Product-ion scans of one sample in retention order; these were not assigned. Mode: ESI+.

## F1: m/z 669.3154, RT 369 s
mz | int (%)
:-: | :-:
109.1012 | 4
149.0579 | 6
163.0713 | 5
197.1882 | 5
227.1243 | 6
231.0839 | 7
243.0817 | 5
247.0784 | 7
257.0988 | 4
261.0970 | 12
275.1116 | 7
337.0970 | 9
338.1028 | 8
351.1721 | 5
353.0714 | 8
353.1660 | 9
353.1927 | 21
354.2001 | 5
355.2068 | 14
369.1872 | 5
371.2016 | 89
372.2042 | 16
373.2182 | 100
374.2209 | 21
389.2105 | 23
390.2213 | 6
391.2289 | 38
392.2314 | 5
396.2343 | 4
479.1870 | 5
497.2005 | 4
666.3391 | 4
666.3904 | 4
667.2921 | 17
667.4243 | 4
669.3184 | 20

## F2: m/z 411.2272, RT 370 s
mz | int (%)
:-: | :-:
105.0311 | 8
107.0862 | 5
133.0607 | 8
149.0567 | 7
263.0752 | 4
411.2268 | 100

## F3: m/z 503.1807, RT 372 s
mz | int (%)
:-: | :-:
99.0418 | 2
105.0312 | 12
106.0334 | 1
149.0564 | 100
150.0597 | 10
193.0820 | 5
282.0786 | 3
337.1214 | 2
501.3245 | 2

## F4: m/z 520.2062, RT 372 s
mz | int (%)
:-: | :-:
99.0417 | 3
105.0307 | 10
149.0564 | 100
150.0597 | 11
184.0694 | 20
193.0818 | 7
194.0829 | 1
271.0654 | 1
333.0885 | 2
337.1216 | 4
403.1275 | 1
517.2960 | 1

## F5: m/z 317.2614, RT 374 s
mz | int (%)
:-: | :-:
67.0544 | 1
69.0692 | 1
71.0851 | 2
81.0687 | 5
83.0844 | 3
85.0995 | 1
91.0519 | 1
93.0683 | 2
95.0471 | 1
95.0841 | 7
97.0994 | 4
105.0312 | 39
105.0679 | 1
106.0352 | 3
107.0829 | 3
109.0991 | 6
119.0829 | 2
121.0987 | 2
123.1131 | 4
125.0924 | 2
127.1092 | 1
133.0980 | 3
135.1125 | 2
137.0920 | 2
137.1282 | 2
141.1246 | 3
147.1140 | 4
149.0563 | 100
149.1307 | 1
150.0600 | 10
151.1083 | 1
155.1389 | 3
161.1281 | 2
175.1456 | 1
179.1397 | 1
245.2202 | 1

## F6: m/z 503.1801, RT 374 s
mz | int (%)
:-: | :-:
95.0810 | 2
99.0415 | 2
105.0310 | 11
106.0371 | 1
109.0980 | 1
121.0256 | 3
121.0998 | 1
123.0765 | 1
147.1149 | 1
149.0562 | 100
150.0606 | 10
163.0734 | 2
193.0824 | 6
203.1771 | 1
215.0154 | 1
261.1048 | 1
282.0792 | 4
285.0600 | 1
337.1204 | 1
337.2043 | 1
353.1660 | 1
355.2087 | 2
361.2651 | 5
362.2676 | 1
371.1873 | 1
373.2169 | 5
374.2255 | 2
387.0690 | 3
389.1929 | 1
391.2316 | 2
405.0746 | 2
501.3243 | 8

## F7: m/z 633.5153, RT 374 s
mz | int (%)
:-: | :-:
83.0844 | 5
97.0988 | 8
109.0976 | 6
111.1142 | 9
121.0988 | 5
123.1142 | 7
125.1300 | 5
127.1093 | 7
135.1129 | 6
137.1292 | 6
141.1242 | 15
149.0569 | 16
149.1287 | 5
151.1081 | 7
153.1249 | 5
155.1032 | 8
155.1398 | 18
161.1289 | 6
165.1227 | 5
173.1131 | 6
179.1398 | 8
187.1278 | 6
189.1081 | 6
193.1560 | 5
235.2347 | 5
245.2201 | 21
253.2474 | 16
263.2307 | 31
264.2345 | 5
279.2263 | 26
280.2300 | 5
281.2416 | 67
282.2453 | 12
297.2361 | 7
299.2521 | 100
300.2547 | 20

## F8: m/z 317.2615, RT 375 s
mz | int (%)
:-: | :-:
69.0687 | 1
71.0851 | 1
81.0688 | 4
83.0838 | 2
95.0837 | 4
97.0983 | 1
105.0312 | 37
105.0664 | 1
106.0342 | 4
107.0830 | 2
109.0987 | 3
119.0834 | 1
121.0985 | 1
123.1132 | 2
133.0976 | 2
137.1287 | 1
147.1140 | 2
149.0564 | 100
150.0594 | 11
155.1404 | 2
161.1300 | 1

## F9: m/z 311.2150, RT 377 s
mz | int (%)
:-: | :-:
81.0706 | 3
83.0832 | 2
93.0699 | 3
95.0484 | 5
95.0844 | 4
97.0650 | 3
105.0307 | 45
105.0682 | 3
111.0792 | 2
121.0621 | 2
121.0998 | 2
122.9808 | 3
123.0790 | 2
123.1144 | 3
125.0568 | 3
125.0945 | 2
131.0835 | 3
133.0992 | 3
134.9940 | 2
135.0786 | 2
139.0718 | 2
139.1106 | 3
140.9921 | 5
149.0562 | 100
149.0903 | 4
163.1122 | 3
165.1232 | 3
181.1201 | 2
197.0083 | 2
247.1987 | 7
248.2017 | 2
249.0551 | 2
277.2063 | 3
293.2039 | 15
294.2105 | 4
295.2214 | 3

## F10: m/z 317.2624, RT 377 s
mz | int (%)
:-: | :-:
81.0687 | 2
83.0843 | 2
95.0464 | 1
95.0840 | 2
105.0313 | 36
106.0345 | 3
109.0996 | 2
121.0990 | 2
135.1133 | 1
141.1240 | 3
149.0563 | 100
150.0592 | 11
151.0636 | 1

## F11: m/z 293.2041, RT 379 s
mz | int (%)
:-: | :-:
93.0661 | 10
95.0456 | 7
101.0223 | 6
104.9970 | 7
105.0302 | 21
105.0678 | 10
111.0768 | 5
131.0852 | 5
145.0971 | 8
146.9932 | 5
147.1180 | 5
149.0929 | 6
151.0700 | 6
151.1082 | 26
160.9863 | 8
164.1168 | 5
165.1211 | 7
174.9880 | 6
178.9973 | 9
183.1168 | 5
192.9978 | 18
197.0053 | 8
203.0533 | 10
215.0175 | 40
229.0683 | 8
233.0626 | 16
247.0793 | 15
249.0580 | 15
259.0784 | 6
267.0504 | 5
293.2051 | 100

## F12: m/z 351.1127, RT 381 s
mz | int (%)
:-: | :-:
105.0315 | 7
133.0987 | 4
149.0575 | 12
151.1103 | 8
207.0969 | 5
215.0149 | 5
311.1835 | 5
329.1941 | 7
349.1946 | 11
351.1119 | 100

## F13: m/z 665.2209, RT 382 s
mz | int (%)
:-: | :-:
335.2121 | 2
337.0973 | 69
337.2290 | 1
338.1001 | 15
339.1012 | 1
351.1125 | 100
352.1157 | 20
353.1204 | 2
369.1855 | 1
371.2047 | 1

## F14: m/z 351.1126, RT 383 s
mz | int (%)
:-: | :-:
105.0302 | 5
119.0442 | 3
149.0547 | 4
151.1074 | 5
215.0173 | 3
233.0677 | 3
349.1974 | 5
351.1126 | 100

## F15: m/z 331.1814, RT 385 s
mz | int (%)
:-: | :-:
91.0530 | 1
95.0464 | 1
105.0315 | 30
106.0349 | 4
119.0465 | 13
120.0502 | 2
149.0562 | 100
150.0593 | 10
163.0722 | 17
164.0737 | 2
178.9975 | 1
193.1167 | 1
212.9787 | 1
245.0602 | 1
331.1809 | 5

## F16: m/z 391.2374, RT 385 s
mz | int (%)
:-: | :-:
97.0992 | 5
105.0323 | 8
107.0826 | 5
123.1122 | 5
149.0570 | 7
163.0722 | 8
197.0091 | 7
215.0170 | 6
311.1834 | 7
391.2368 | 100

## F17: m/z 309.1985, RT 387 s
mz | int (%)
:-: | :-:
81.0689 | 3
93.0695 | 3
95.0462 | 2
99.0779 | 3
105.0301 | 9
105.0693 | 2
107.0828 | 8
109.0256 | 4
109.0985 | 3
111.0463 | 2
121.0991 | 2
123.0407 | 11
124.0438 | 3
125.0948 | 7
133.0980 | 3
135.0777 | 7
145.0998 | 3
147.1138 | 2
149.0554 | 8
151.0729 | 4
151.1088 | 5
153.0883 | 2
165.0878 | 96
165.1239 | 3
166.0927 | 8
177.1265 | 2
179.1028 | 18
193.0836 | 4
193.1181 | 100
194.1191 | 7
195.1301 | 2
215.0195 | 4
245.1850 | 5
249.1402 | 2
273.1773 | 3
291.1885 | 4

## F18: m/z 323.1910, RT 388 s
mz | int (%)
:-: | :-:
109.0023 | 10
136.9966 | 100
137.9998 | 3
139.0010 | 1
155.0071 | 12
211.0693 | 3

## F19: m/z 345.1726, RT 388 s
mz | int (%)
:-: | :-:
95.0453 | 3
105.0313 | 76
106.0338 | 3
149.0589 | 2
158.9784 | 4
163.0721 | 70
164.0738 | 5
215.0409 | 8
233.0505 | 18
289.1109 | 47
290.1163 | 7
345.1726 | 100

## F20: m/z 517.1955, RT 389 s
mz | int (%)
:-: | :-:
105.0312 | 13
113.0579 | 3
149.0563 | 100
150.0589 | 11
193.0810 | 6
351.1349 | 1

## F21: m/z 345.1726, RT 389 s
mz | int (%)
:-: | :-:
81.0684 | 3
105.0308 | 100
106.0339 | 7
107.0824 | 3
109.0972 | 2
155.1033 | 2
163.0715 | 73
164.0741 | 12
178.9982 | 2
197.0089 | 3
215.0136 | 3
215.0412 | 7
233.0493 | 9
289.1119 | 41
290.1114 | 4
345.1732 | 64

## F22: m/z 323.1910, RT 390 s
mz | int (%)
:-: | :-:
98.9838 | 2
109.0023 | 10
136.9968 | 100
137.9995 | 2
139.0006 | 1
155.0073 | 14
211.0681 | 5
215.0191 | 1

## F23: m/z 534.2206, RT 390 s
mz | int (%)
:-: | :-:
97.1012 | 1
105.0305 | 10
113.0567 | 3
125.0941 | 1
135.1162 | 1
143.0846 | 1
149.0564 | 100
150.0606 | 11
189.1100 | 1
191.1017 | 1
193.0816 | 9
194.0861 | 1
227.1234 | 2
233.0751 | 1
261.1052 | 2
307.1115 | 1
343.2127 | 1
347.1066 | 2
351.1346 | 3
352.1421 | 1
531.2859 | 1
531.3520 | 6
532.3207 | 2
532.3583 | 3

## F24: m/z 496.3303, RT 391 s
mz | int (%)
:-: | :-:
86.0968 | 3
104.1047 | 24
105.0324 | 3
109.0996 | 2
124.9963 | 6
133.0989 | 2
137.0936 | 2
145.0985 | 2
149.0557 | 6
149.1320 | 2
151.1093 | 2
157.0831 | 3
184.0689 | 100
185.0730 | 4
233.0686 | 2
258.0927 | 2
261.1070 | 5
313.2693 | 4
478.3228 | 3
493.2836 | 4
494.3046 | 3
496.3308 | 13

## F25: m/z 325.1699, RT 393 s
mz | int (%)
:-: | :-:
98.9812 | 29
105.0302 | 3
105.0697 | 2
110.9809 | 18
116.9915 | 3
136.9980 | 11
138.9758 | 62
155.0098 | 3
156.9859 | 100
174.9986 | 3
197.0112 | 5
213.0481 | 7
215.0189 | 4
262.2119 | 3
323.1384 | 2

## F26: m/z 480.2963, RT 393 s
mz | int (%)
:-: | :-:
81.0680 | 4
83.0838 | 4
95.0846 | 5
97.0984 | 6
105.0329 | 3
107.0814 | 7
109.0998 | 6
121.0993 | 7
135.1129 | 12
139.1097 | 4
149.0551 | 6
149.1304 | 9
153.0882 | 4
163.1083 | 3
173.1283 | 4
175.1064 | 4
175.1463 | 4
215.0162 | 4
247.2358 | 4
265.2471 | 5
285.0557 | 3
308.2910 | 5
327.1673 | 4
339.2818 | 100
340.2848 | 27
341.2846 | 6
405.1522 | 5
407.0477 | 4
477.2733 | 10
478.2567 | 3

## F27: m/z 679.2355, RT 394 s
mz | int (%)
:-: | :-:
243.0945 | 1
335.2077 | 1
337.0972 | 82
337.2267 | 3
338.1002 | 17
339.1034 | 2
353.1932 | 2
365.0508 | 1
365.1282 | 100
365.2152 | 1
366.1330 | 22
367.1315 | 3
387.1749 | 1
676.3804 | 1
677.4125 | 2

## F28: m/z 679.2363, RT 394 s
mz | int (%)
:-: | :-:
335.1818 | 1
335.2106 | 2
337.0967 | 100
337.2263 | 2
338.1004 | 19
339.1011 | 2
365.1270 | 78
366.1311 | 16
367.1342 | 3

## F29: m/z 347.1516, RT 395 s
mz | int (%)
:-: | :-:
77.0385 | 3
95.0464 | 2
105.0305 | 100
106.0343 | 44
107.0367 | 16
149.0563 | 20
160.9886 | 3
163.0712 | 57
164.0750 | 59
165.0775 | 27
178.9960 | 11
189.0747 | 2
197.0075 | 18
215.0161 | 19
217.0750 | 2
313.0923 | 3
345.0532 | 2
345.1790 | 4

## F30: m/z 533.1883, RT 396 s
mz | int (%)
:-: | :-:
95.0480 | 2
99.0775 | 1
105.0309 | 89
106.0343 | 8
149.0564 | 1
160.9865 | 1
163.0713 | 71
164.0744 | 9
178.9972 | 5
197.0072 | 6
215.0170 | 13
216.0222 | 1
255.0471 | 2
295.0788 | 1
301.1019 | 3
313.0886 | 1
319.0415 | 1
341.0621 | 2
359.0698 | 4
362.1194 | 75
363.1228 | 11
364.1202 | 2
381.0915 | 2
399.1023 | 12
400.1062 | 2
417.1114 | 1
503.1259 | 100
504.1295 | 30
505.1304 | 6
507.1176 | 2
521.1359 | 12
522.1390 | 5
531.3451 | 2

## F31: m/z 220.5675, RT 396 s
mz | int (%)
:-: | :-:
77.0373 | 16
95.0468 | 19
105.0316 | 96
106.0343 | 6
116.9988 | 5
132.9711 | 3
150.9808 | 26
151.9838 | 4
160.9877 | 17
165.9927 | 3
168.9906 | 20
178.9980 | 39
197.0069 | 78
198.0159 | 7
212.9834 | 4
215.0173 | 100
216.0212 | 10

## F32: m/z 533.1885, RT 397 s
mz | int (%)
:-: | :-:
95.0460 | 2
105.0308 | 100
106.0340 | 10
149.0562 | 2
160.9872 | 2
163.0713 | 85
164.0750 | 10
178.9968 | 5
197.0085 | 9
209.0580 | 1
215.0175 | 15
216.0184 | 2
227.1205 | 1
233.0268 | 1
255.0480 | 3
295.0721 | 2
301.1032 | 2
313.0870 | 1
341.0627 | 3
359.0714 | 6
362.1190 | 71
363.1213 | 8
364.1171 | 3
381.0959 | 2
399.1018 | 11
400.1055 | 3
417.1114 | 1
503.1259 | 96
504.1294 | 31
505.1301 | 6
506.1292 | 1
507.1190 | 2
521.1360 | 12
522.1389 | 4
529.9567 | 1
531.3466 | 6

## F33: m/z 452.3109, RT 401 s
mz | int (%)
:-: | :-:
89.0579 | 25
90.0611 | 3
101.0938 | 7
105.0316 | 7
107.0689 | 11
111.0417 | 11
113.0590 | 2
127.0739 | 3
145.1185 | 28
146.1226 | 5
149.0579 | 6
150.0571 | 2
155.0666 | 100
156.0701 | 10
157.0816 | 22
163.0735 | 2
163.1289 | 41
164.1338 | 4
173.0771 | 12
181.0302 | 3
197.0070 | 3
199.0914 | 3
201.1055 | 2
217.1024 | 16
218.1059 | 2
255.1520 | 11
261.1280 | 5
273.1619 | 3
285.0663 | 2
295.0663 | 13
317.1869 | 22
318.1898 | 3
331.1421 | 3
449.1958 | 2
449.2422 | 4
450.2464 | 3

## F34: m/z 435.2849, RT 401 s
mz | int (%)
:-: | :-:
83.0494 | 2
89.0575 | 25
101.0951 | 5
105.0317 | 8
107.0679 | 9
111.0422 | 17
113.0572 | 3
127.0739 | 5
129.0510 | 4
139.0737 | 2
145.1188 | 10
146.1186 | 3
149.0583 | 3
155.0665 | 100
156.0702 | 10
157.0824 | 21
163.0707 | 2
163.1285 | 23
164.1330 | 2
173.0768 | 18
197.0060 | 2
199.0948 | 3
215.0155 | 2
217.1029 | 11
218.1046 | 2
261.1263 | 6
273.1600 | 3
285.0873 | 2
295.0612 | 2
317.1903 | 5
433.2791 | 3

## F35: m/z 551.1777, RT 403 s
mz | int (%)
:-: | :-:
105.0309 | 10
149.0560 | 100
150.0592 | 10
163.0715 | 2
193.0807 | 7

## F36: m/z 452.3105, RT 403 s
mz | int (%)
:-: | :-:
89.0581 | 25
93.0655 | 5
101.0935 | 15
105.0309 | 8
107.0682 | 11
109.1002 | 6
111.0409 | 25
113.0552 | 5
129.0536 | 5
133.0978 | 7
135.1137 | 7
145.1199 | 24
149.0566 | 15
154.0808 | 6
155.0667 | 100
156.0672 | 10
157.0815 | 27
163.0222 | 6
163.0702 | 7
163.1289 | 38
173.0760 | 23
179.1409 | 5
209.0749 | 5
217.1007 | 14
255.1526 | 11
261.1303 | 7
295.0737 | 6
313.1551 | 5
317.1895 | 21
318.1816 | 8
331.1447 | 13
421.1694 | 11
430.1855 | 5
439.1732 | 8
441.1713 | 5
449.2701 | 8

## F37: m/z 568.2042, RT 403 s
mz | int (%)
:-: | :-:
105.0313 | 9
149.0560 | 100
150.0601 | 11
193.0807 | 13
194.0851 | 1
199.1759 | 3
227.1695 | 5
233.0720 | 3
295.2326 | 1
340.2521 | 2
381.0853 | 2
451.1246 | 2
565.2892 | 2
566.3236 | 1

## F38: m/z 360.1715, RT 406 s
mz | int (%)
:-: | :-:
77.0372 | 1
95.0469 | 2
105.0308 | 95
106.0340 | 7
160.9872 | 1
163.0711 | 100
164.0743 | 9
178.9967 | 4
197.0071 | 6
215.0174 | 10

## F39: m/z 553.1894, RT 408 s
mz | int (%)
:-: | :-:
88.0357 | 1
95.0458 | 1
97.0997 | 1
105.0308 | 5
106.0465 | 9
109.0976 | 1
125.0591 | 1
149.0562 | 6
163.0707 | 3
164.0747 | 1
189.1122 | 1
215.0135 | 1
227.1212 | 1
233.0707 | 1
289.1582 | 1
293.2060 | 1
333.0858 | 23
334.0901 | 4
335.0887 | 1
361.1074 | 1
362.1195 | 1
370.2854 | 1
388.2962 | 3
389.3011 | 1
431.1571 | 16
432.1597 | 5
503.1268 | 1
551.0654 | 1
553.1905 | 100

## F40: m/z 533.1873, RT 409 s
mz | int (%)
:-: | :-:
99.0779 | 4
105.0307 | 83
106.0341 | 6
149.0557 | 7
160.9862 | 2
163.0711 | 100
164.0744 | 12
178.9969 | 5
197.0069 | 9
209.0591 | 4
215.0172 | 14
240.0843 | 3
249.0897 | 4
261.0713 | 5
295.0775 | 3
301.0316 | 2
301.1013 | 30
302.1047 | 3
313.0867 | 3
319.0409 | 11
320.0442 | 2
362.1183 | 77
363.1218 | 10
364.1160 | 2
381.0912 | 13
382.0945 | 3
399.1012 | 56
400.1046 | 13
401.1066 | 2
417.1134 | 2
503.1249 | 88
504.1281 | 28
505.1314 | 6
521.1346 | 30
522.1371 | 9
523.1402 | 2

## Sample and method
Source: Homo sapiens
MS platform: maXis
Preparation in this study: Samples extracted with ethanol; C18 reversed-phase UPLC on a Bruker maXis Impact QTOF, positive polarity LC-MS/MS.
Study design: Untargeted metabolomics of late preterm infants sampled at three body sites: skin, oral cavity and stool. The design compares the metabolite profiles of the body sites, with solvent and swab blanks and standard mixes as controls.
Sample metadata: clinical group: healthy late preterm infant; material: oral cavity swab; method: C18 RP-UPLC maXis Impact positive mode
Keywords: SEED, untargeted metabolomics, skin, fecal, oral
